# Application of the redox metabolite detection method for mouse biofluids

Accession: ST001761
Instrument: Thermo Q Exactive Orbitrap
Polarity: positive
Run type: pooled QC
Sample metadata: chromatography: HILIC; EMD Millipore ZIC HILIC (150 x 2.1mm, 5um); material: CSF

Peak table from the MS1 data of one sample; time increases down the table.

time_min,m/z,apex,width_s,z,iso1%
6.75,203.143,1.9e4,21,-,-
6.77,267.058,6.4e4,18,-,-
6.77,367.143,5.6e4,18,-,-
6.77,166.107,5.2e4,30,-,-
6.77,190.972,3.3e4,23,-,-
6.77,469.017,3.1e4,39,-,-
6.77,166.134,2.3e4,20,-,-
6.77,293.989,2.3e4,20,-,-
6.77,200.016,2.3e4,11,-,-
6.77,279.180,2.1e4,14,-,-
6.77,157.086,1.7e4,9,-,-
6.77,832.238,1.7e4,11,-,-
6.80,282.119,1.0e5,26,-,-
6.80,152.057,4.4e4,21,-,-
6.80,554.980,3.3e4,15,-,-
6.80,220.182,3.2e4,120,-,-
6.80,160.120,2.6e4,78,-,-
6.80,189.148,2.2e4,17,-,-
6.80,251.070,1.8e4,17,-,-
6.82,466.980,2.3e4,15,-,-
6.82,294.263,1.9e4,39,-,-
6.82,166.071,1.7e4,26,-,-
6.85,227.086,2.2e4,9,-,-
6.85,236.149,1.8e4,9,-,-
6.87,173.154,3.1e4,117,-,-
6.87,127.112,2.3e4,32,-,-
6.87,229.199,2.3e4,21,-,-
6.87,121.101,2.0e4,8,-,-
6.87,293.174,1.7e4,8,-,-
6.90,199.071,4.4e4,18,-,-
6.90,148.097,3.8e4,44,-,-
6.90,126.055,3.3e4,77,-,-
6.90,207.062,2.8e4,23,-,-
6.90,489.360,2.8e4,14,-,-
6.90,168.138,2.4e4,41,-,-
6.90,180.044,1.7e4,18,-,-
6.92,239.064,4.0e4,9,-,-
6.92,280.162,2.6e4,32,-,-
6.95,156.987,5.8e4,60,-,-
6.95,196.980,5.8e4,50,-,-
6.95,317.149,2.7e4,20,-,-
6.95,332.005,2.4e4,59,-,-
6.95,91.054,2.0e4,33,-,-
6.95,444.404,1.9e4,17,-,-
6.95,79.021,1.9e4,15,-,-
6.97,244.079,1.1e5,44,-,-
6.97,182.190,6.6e4,83,-,-
6.97,175.071,4.5e4,17,-,-
6.97,74.060,1.9e4,17,-,-
7.00,257.074,1.1e5,18,-,-
7.00,129.102,5.6e4,23,-,-
7.00,230.140,5.3e4,12,-,-
7.00,84.044,3.2e4,35,-,-
7.00,273.253,3.1e4,17,-,-
7.00,280.150,3.0e4,11,-,-
7.00,158.045,2.9e4,14,-,-
7.00,197.053,2.8e4,12,-,-
7.00,128.071,2.7e4,71,-,-
7.00,128.034,2.7e4,11,-,-
7.00,160.097,2.5e4,29,-,-
7.00,306.300,2.4e4,6,-,-
7.00,100.039,2.4e4,21,-,-
7.00,337.143,2.3e4,35,-,-
7.00,111.117,2.3e4,65,-,-
7.00,117.139,2.3e4,12,-,-
7.00,183.138,2.2e4,20,-,-
7.00,378.357,2.0e4,24,-,-
7.02,456.162,9.7e4,17,-,-
7.02,243.170,9.1e4,17,-,-
7.02,72.081,7.8e4,21,-,-
7.02,521.381,4.9e4,44,-,-
7.02,186.076,3.9e4,48,-,-
7.02,229.235,3.3e4,231,-,-
7.02,195.038,3.2e4,17,-,-
7.02,449.293,3.1e4,20,-,-
7.02,250.092,2.5e4,24,-,-
7.02,278.012,2.5e4,41,-,-
7.02,155.010,2.4e4,9,-,-
7.02,273.048,2.4e4,14,-,-
7.02,686.199,2.2e4,20,-,-
7.02,215.164,1.9e4,20,-,-
7.02,174.112,1.8e4,14,-,-
7.05,164.136,2.0e4,18,-,-
7.07,228.050,2.4e4,14,-,-
7.07,193.008,2.4e4,41,-,-
7.10,177.051,5.1e4,17,-,-
7.10,126.091,1.9e4,12,-,-
7.12,261.120,4.5e4,54,-,-
7.12,123.097,3.8e4,17,-,-
7.12,243.965,3.7e4,39,-,-
7.12,231.058,3.6e4,36,-,-
7.12,145.024,3.4e4,14,-,-
7.12,416.214,2.6e4,11,-,-
7.12,405.299,2.6e4,71,-,-
7.12,194.154,2.6e4,11,-,-
7.12,205.137,2.5e4,65,-,-
7.12,112.039,2.3e4,24,-,-
7.12,189.148,1.9e4,8,-,-
7.12,218.987,1.9e4,17,-,-
7.15,329.159,2.3e4,27,-,-
7.17,139.018,8.0e4,36,-,-
7.20,215.035,3.5e4,47,-,-
7.20,188.129,2.7e4,12,-,-
7.20,122.096,2.5e4,17,-,-
7.20,180.110,2.0e4,29,-,-
7.20,299.085,2.0e4,11,-,-
7.20,654.565,1.9e4,15,-,-
7.23,139.119,7.2e4,8,-,-
7.23,570.456,6.7e4,21,-,-
7.23,261.108,4.8e4,20,-,-
7.23,189.073,4.7e4,18,-,-
7.23,211.180,4.0e4,35,-,-
7.23,326.378,3.6e4,65,-,-
7.23,252.159,3.6e4,258,-,-
7.23,600.467,3.3e4,30,-,-
7.23,388.393,3.2e4,54,-,-
7.23,425.287,3.2e4,12,-,-
7.23,125.107,3.1e4,101,-,-
7.23,172.141,3.1e4,81,-,-
7.23,170.117,3.1e4,21,-,-
7.23,284.098,2.9e4,11,-,-
7.23,131.118,2.9e4,59,-,-
7.23,106.086,2.9e4,14,-,-
7.23,279.180,2.7e4,9,-,-
7.23,167.154,2.7e4,48,-,-
7.23,601.522,2.6e4,24,-,-
7.23,277.102,2.6e4,14,-,-
7.23,173.119,2.6e4,15,-,-
7.23,384.253,2.5e4,12,-,-
7.23,146.081,2.5e4,18,-,-
7.23,510.311,2.4e4,15,-,-
7.23,425.363,2.4e4,53,-,-
7.23,439.382,2.4e4,15,-,-
7.23,123.080,2.4e4,71,-,-
7.23,242.284,2.3e4,23,-,-
7.23,361.222,2.2e4,6,-,-
7.23,378.357,2.2e4,20,-,-
7.25,144.927,3.1e4,32,-,-
7.25,194.102,2.9e4,9,-,-
7.25,557.246,2.8e4,56,-,-
7.25,236.113,2.7e4,89,-,-
7.25,213.048,2.5e4,33,-,-
7.25,158.081,2.2e4,18,-,-
7.25,221.074,2.1e4,14,-,-
7.28,245.065,3.9e4,20,-,-
7.28,120.044,3.0e4,81,-,-
7.28,285.058,2.9e4,24,-,-
7.33,365.006,3.2e4,15,-,-
7.33,165.051,2.7e4,15,-,-
7.33,181.122,2.7e4,39,-,-
7.33,172.980,2.2e4,14,-,-
7.35,90.091,1.0e5,21,-,-
7.35,115.123,9.8e4,53,-,-
7.35,252.009,8.8e4,26,-,-
7.35,237.196,8.2e4,87,-,-
7.35,435.300,7.2e4,47,-,-
7.35,358.980,5.5e4,39,-,-
7.35,364.136,5.1e4,57,-,-
7.35,240.109,4.9e4,35,-,-
7.35,535.264,4.5e4,83,-,-
7.35,157.170,4.3e4,99,-,-
7.35,364.342,4.3e4,48,-,-
7.35,117.139,4.0e4,35,-,-
7.35,477.397,4.0e4,33,-,-
7.35,129.066,3.5e4,47,-,-
7.35,358.201,3.2e4,6,-,-
7.35,270.315,3.1e4,35,-,-
7.35,231.097,3.0e4,9,-,-
7.35,404.235,2.9e4,54,-,-
7.35,99.055,2.8e4,14,-,-
7.35,269.074,2.8e4,12,-,-
7.35,319.284,2.6e4,60,-,-
7.35,160.181,2.5e4,9,-,-
7.35,124.089,2.2e4,14,-,-
7.35,194.154,2.0e4,6,-,-
7.35,445.334,1.8e4,14,-,-
7.38,162.040,4.0e4,23,-,-
7.38,533.387,4.0e4,56,-,-
7.38,341.396,3.3e4,30,-,-
7.38,270.217,3.3e4,57,-,-
7.38,452.394,3.2e4,95,-,-
7.38,308.133,2.8e4,21,-,-
7.38,196.126,2.5e4,17,-,-
7.38,319.078,2.5e4,30,-,-
7.38,119.034,2.5e4,17,-,-
7.38,306.300,2.5e4,45,-,-
7.38,168.138,2.4e4,51,-,-
7.38,235.080,2.1e4,15,-,-
7.38,166.134,2.0e4,20,-,-
7.38,293.195,2.0e4,11,-,-
7.40,219.097,3.7e4,27,-,-
7.40,131.086,1.9e4,18,-,-
7.43,183.102,2.9e4,211,-,-
7.43,238.180,2.9e4,53,-,-
7.43,354.103,2.6e4,30,-,-
7.45,239.063,7.2e4,15,-,-
7.45,122.089,5.8e4,17,-,-
7.45,122.080,5.1e4,14,-,-
7.45,231.030,4.5e4,26,-,-
7.45,74.060,2.4e4,20,-,-
7.45,100.024,2.4e4,44,-,-
7.45,115.075,2.3e4,12,-,-
7.45,79.021,1.9e4,12,-,-
7.45,185.154,1.8e4,12,-,-
7.48,246.001,7.3e4,23,-,-
7.48,422.195,6.3e4,21,-,-
7.48,121.087,4.1e4,15,-,-
7.48,362.211,3.8e4,113,-,-
7.48,236.072,3.1e4,18,-,-
7.48,209.048,2.9e4,17,-,-
7.48,171.096,2.8e4,14,-,-
7.48,220.133,2.6e4,15,-,-
7.48,346.310,2.3e4,18,-,-
7.48,194.113,2.1e4,15,-,-
7.48,158.190,1.9e4,23,-,-
7.50,127.076,9.5e4,18,-,-
7.50,257.026,5.3e4,21,-,-
7.50,175.058,4.6e4,12,-,-
7.50,173.154,2.9e4,42,-,-
7.53,156.074,7.8e4,18,-,-
7.53,144.096,3.0e4,17,-,-
7.53,338.341,2.3e4,15,-,-
7.53,212.164,2.3e4,14,-,-
7.53,100.039,1.9e4,9,-,-
7.55,147.044,5.3e4,20,-,-
7.55,173.081,3.7e4,27,-,-
7.58,241.154,1.0e5,26,-,-
7.58,183.084,9.7e4,18,-,-
7.58,139.119,7.9e4,14,-,-
7.58,123.044,7.8e4,18,-,-
7.58,440.943,7.3e4,10,-,-
7.58,450.022,7.0e4,23,-,-
7.58,224.083,6.9e4,4,-,-
7.58,203.183,5.4e4,20,-,-
7.58,119.049,5.2e4,14,-,-
7.58,155.118,5.1e4,45,-,-
7.58,197.975,5.1e4,20,-,-
7.58,127.087,5.0e4,21,-,-
7.58,150.076,4.3e4,21,-,-
7.58,556.441,3.8e4,20,-,-
7.58,201.051,3.4e4,18,-,-
7.58,360.977,3.3e4,14,-,-
7.58,408.368,3.3e4,69,-,-
7.58,665.465,3.3e4,47,-,-
7.58,158.117,3.3e4,131,-,-
7.58,471.105,3.2e4,30,-,-
7.58,250.092,3.1e4,26,-,-
7.58,256.175,3.0e4,47,-,-
7.58,278.247,2.9e4,62,-,-
7.58,125.038,2.7e4,63,-,-
7.58,317.149,2.7e4,32,-,-
7.58,202.071,2.4e4,20,-,-
7.58,417.238,2.3e4,11,-,-
7.58,200.201,2.2e4,14,-,-
7.58,175.112,2.1e4,17,-,-
7.58,195.138,2.1e4,15,-,-
7.60,175.071,4.2e4,27,-,-
7.60,211.169,3.1e4,215,-,-
7.60,111.117,2.6e4,20,-,-
7.60,166.058,2.4e4,18,-,-
7.60,279.180,1.7e4,10,-,-
7.63,251.988,5.3e4,23,-,-
7.63,271.023,2.7e4,11,-,-
7.63,177.112,2.6e4,8,-,-
7.63,464.144,2.3e4,29,-,-
7.63,307.065,2.3e4,11,-,-
7.63,405.299,2.1e4,26,-,-
7.65,82.014,3.3e4,107,-,-
7.65,686.199,2.5e4,12,-,-
7.68,449.038,5.8e4,17,-,-
7.68,277.040,3.3e4,27,-,-
7.68,252.123,2.7e4,72,-,-
7.68,234.982,2.6e4,38,-,-
7.68,131.085,2.5e4,20,-,-
7.68,144.175,2.1e4,14,-,-
7.68,132.065,2.0e4,14,-,-
7.70,274.103,1.1e5,21,-,-
7.70,218.987,5.9e4,15,-,-
7.70,329.061,5.1e4,14,-,-
7.70,167.154,5.0e4,14,-,-
7.70,154.086,3.0e4,150,-,-
7.70,170.117,2.9e4,27,-,-
7.70,112.039,2.9e4,21,-,-
7.70,280.162,2.9e4,14,-,-
7.70,247.226,2.7e4,14,-,-
7.70,214.253,2.5e4,17,-,-
7.70,229.199,2.4e4,12,-,-
7.70,378.357,2.2e4,12,-,-
7.70,539.164,2.2e4,14,-,-
7.70,354.123,1.9e4,9,-,-
7.70,227.112,1.8e4,9,-,-
7.73,146.081,9.9e4,21,-,-
7.73,143.081,6.1e4,21,-,-
7.73,169.170,3.7e4,38,-,-
7.73,124.897,3.4e4,20,-,-
7.73,138.091,3.1e4,99,-,-
7.73,340.267,2.7e4,38,-,-
7.73,445.119,2.3e4,27,-,-
7.73,527.434,2.2e4,12,-,-
7.73,242.150,2.1e4,9,-,-
7.73,358.200,2.0e4,15,-,-
7.75,144.065,6.3e4,27,-,-
7.75,422.028,6.2e4,17,-,-
7.75,215.157,4.8e4,54,-,-
7.75,253.179,3.5e4,389,-,-
7.75,296.072,3.4e4,27,-,-
7.75,150.128,2.2e4,21,-,-
7.75,312.049,1.7e4,11,-,-
7.78,161.092,9.0e4,18,-,-
7.78,229.154,7.1e4,17,-,-
7.78,126.895,2.8e4,24,-,-
7.78,169.086,2.4e4,30,-,-
7.80,183.162,6.5e4,18,-,-
7.80,312.976,4.3e4,17,-,-
7.80,169.122,3.9e4,126,-,-
7.80,207.061,3.3e4,21,-,-
7.80,332.999,3.1e4,126,-,-
7.80,186.076,3.1e4,27,-,-
7.80,312.227,2.8e4,9,-,-
7.80,211.180,2.4e4,20,-,-
7.83,760.219,1.8e4,14,-,-
7.85,266.961,3.4e4,8,-,-
7.85,332.005,2.4e4,38,-,-
7.85,876.798,2.3e4,23,-,-
7.85,284.331,1.9e4,17,-,-
7.85,215.164,1.7e4,12,-,-
7.88,261.108,8.9e4,17,-,-
7.88,423.012,6.8e4,20,-,-
7.88,224.977,4.8e4,21,-,-
7.88,601.522,2.8e4,24,-,-
7.88,398.130,2.7e4,8,-,-
7.88,157.122,2.5e4,95,-,-
7.88,193.159,2.4e4,65,-,-
7.88,251.070,2.2e4,24,-,-
7.88,189.148,2.0e4,17,-,-
7.88,372.319,1.9e4,15,-,-
7.90,395.017,1.1e5,24,-,-
7.90,155.010,4.8e4,18,-,-
7.90,173.092,4.5e4,23,-,-
7.90,355.284,3.8e4,25,-,-
7.90,238.111,3.2e4,22,-,-
7.90,222.112,3.1e4,53,-,-
7.90,224.113,2.8e4,21,-,-
7.90,139.075,2.3e4,29,-,-
7.90,208.133,2.1e4,15,-,-
7.93,318.079,7.5e4,27,-,-
7.93,88.112,3.2e4,24,-,-
7.93,194.154,2.4e4,29,-,-
7.93,334.053,2.2e4,14,-,-
7.95,148.982,6.3e4,23,-,-
7.95,182.033,4.1e4,32,-,-
7.95,361.005,4.1e4,15,-,-
7.95,80.948,3.3e4,50,-,-
7.95,326.088,2.8e4,13,-,-
7.95,181.122,2.6e4,29,-,-
7.95,333.299,2.2e4,18,-,-
7.98,367.022,8.6e4,15,-,-
7.98,167.045,7.2e4,15,-,-
7.98,156.984,4.9e4,27,-,-
7.98,137.035,4.3e4,18,-,-
7.98,285.006,2.9e4,9,-,-
7.98,317.149,2.6e4,13,-,-
7.98,345.027,2.5e4,9,-,-
7.98,180.110,2.0e4,24,-,-
8.00,263.024,4.3e4,15,-,-
8.00,200.103,3.9e4,22,-,-
8.00,248.076,3.0e4,12,-,-
8.00,448.349,2.8e4,92,-,-
8.00,144.175,2.7e4,13,-,-
8.00,244.118,2.6e4,47,-,-
8.00,280.162,2.5e4,12,-,-
8.00,141.066,2.4e4,30,-,-
8.00,122.096,2.4e4,12,-,-
8.00,111.117,2.3e4,18,-,-
8.00,361.221,2.2e4,35,-,-
8.00,210.112,2.1e4,12,-,-
8.00,162.040,2.1e4,13,-,-
8.03,155.045,7.8e4,19,-,-
8.03,146.117,6.4e4,16,-,-
8.03,232.081,4.4e4,24,-,-
8.03,218.113,3.8e4,18,-,-
8.03,106.086,3.0e4,12,-,-
8.03,144.102,2.7e4,26,-,-
8.03,123.080,2.4e4,38,-,-
8.03,212.164,2.2e4,13,-,-
8.03,321.092,2.1e4,17,-,-
8.05,188.035,6.8e4,16,-,-
8.05,258.044,5.9e4,22,-,-
8.05,211.019,4.8e4,21,-,-
8.05,719.057,2.9e4,12,-,-
8.05,169.170,2.5e4,48,-,-
8.05,141.006,2.3e4,24,-,-
8.05,314.146,2.1e4,48,-,-
8.08,303.049,1.0e5,12,-,-
8.08,263.000,1.0e5,19,-,-
8.08,149.027,7.1e4,13,-,-
8.08,162.998,5.2e4,63,-,-
8.08,198.010,5.0e4,25,-,-
8.08,444.056,4.6e4,15,-,-
8.08,285.046,4.2e4,19,-,-
